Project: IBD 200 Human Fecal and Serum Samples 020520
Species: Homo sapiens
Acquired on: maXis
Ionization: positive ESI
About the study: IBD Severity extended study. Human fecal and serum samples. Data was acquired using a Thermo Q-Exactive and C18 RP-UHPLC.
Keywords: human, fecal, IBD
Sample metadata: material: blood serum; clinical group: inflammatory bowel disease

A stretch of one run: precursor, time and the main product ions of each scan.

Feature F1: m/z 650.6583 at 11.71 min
strong (>30%): 264.265
medium (5-30%): 158.961 226.947 235.097 252.260 265.268 282.273 283.283 632.626 647.423
weak (<5%): 90.976 223.091 383.188 463.257 479.255 516.283 533.285 612.590 647.508

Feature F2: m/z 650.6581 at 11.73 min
strong (>30%): 264.265
medium (5-30%): 226.945 252.265 265.268 282.276 283.282 309.160
weak (<5%): 137.056 179.073 181.085 238.116 297.124 347.181 385.172 391.205 632.645 647.399 647.440 648.436

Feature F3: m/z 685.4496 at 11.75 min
strong (>30%): 123.040 311.150 323.146 333.162 439.228 683.444 683.615

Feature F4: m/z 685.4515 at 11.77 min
strong (>30%): 109.101 123.043 206.046 262.147 267.088 289.139 339.176 515.170 683.394 683.629

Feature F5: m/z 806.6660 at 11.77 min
strong (>30%): 184.070
medium (5-30%): 146.979 264.266 621.481 622.474 672.626 673.610 745.472 746.477 804.536
weak (<5%): 86.096 243.940 461.832 481.230 630.602 671.591

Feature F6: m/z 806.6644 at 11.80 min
strong (>30%): 184.071 621.479
medium (5-30%): 123.041 323.141 519.253 599.495 622.486 670.606 672.615 673.629 745.468 746.485 747.469 804.541
weak (<5%): 146.978 451.285 622.553 623.509 671.609

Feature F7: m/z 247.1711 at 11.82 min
strong (>30%): 124.084
medium (5-30%): 83.061 107.059 125.085 148.085 149.083

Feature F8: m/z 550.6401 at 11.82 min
strong (>30%): 137.061 158.963 193.092 221.108 237.112 251.126 263.116 295.122 299.155 309.162 340.950 349.163 363.164 465.203 547.336

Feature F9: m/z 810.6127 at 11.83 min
strong (>30%): 184.071
medium (5-30%): 185.072 252.135 262.250 672.624 806.637 807.646 808.565 808.642
weak (<5%): 86.095 146.977 235.123 491.277 623.491 671.604 673.633

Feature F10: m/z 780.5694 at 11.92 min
strong (>30%): 146.980 184.070 597.478 721.471
medium (5-30%): 86.094 185.072 216.916 575.492 576.506 598.481 722.472 723.478
weak (<5%): 164.998 367.132 577.509 777.491

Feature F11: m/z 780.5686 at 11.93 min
strong (>30%): 146.980 184.071 575.495 597.481 598.487 721.473
medium (5-30%): 86.095 185.078 226.948 502.329 576.504 722.474
weak (<5%): 132.984 367.170 478.332 493.227 524.318 723.483 724.467 777.542 778.552 778.783

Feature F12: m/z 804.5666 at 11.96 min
strong (>30%): 184.071 621.474 745.472 746.473
medium (5-30%): 86.095 146.980 185.073 313.276 548.316 599.482 622.484 623.492 747.479 748.493
weak (<5%): 200.962 226.949 263.083 622.421
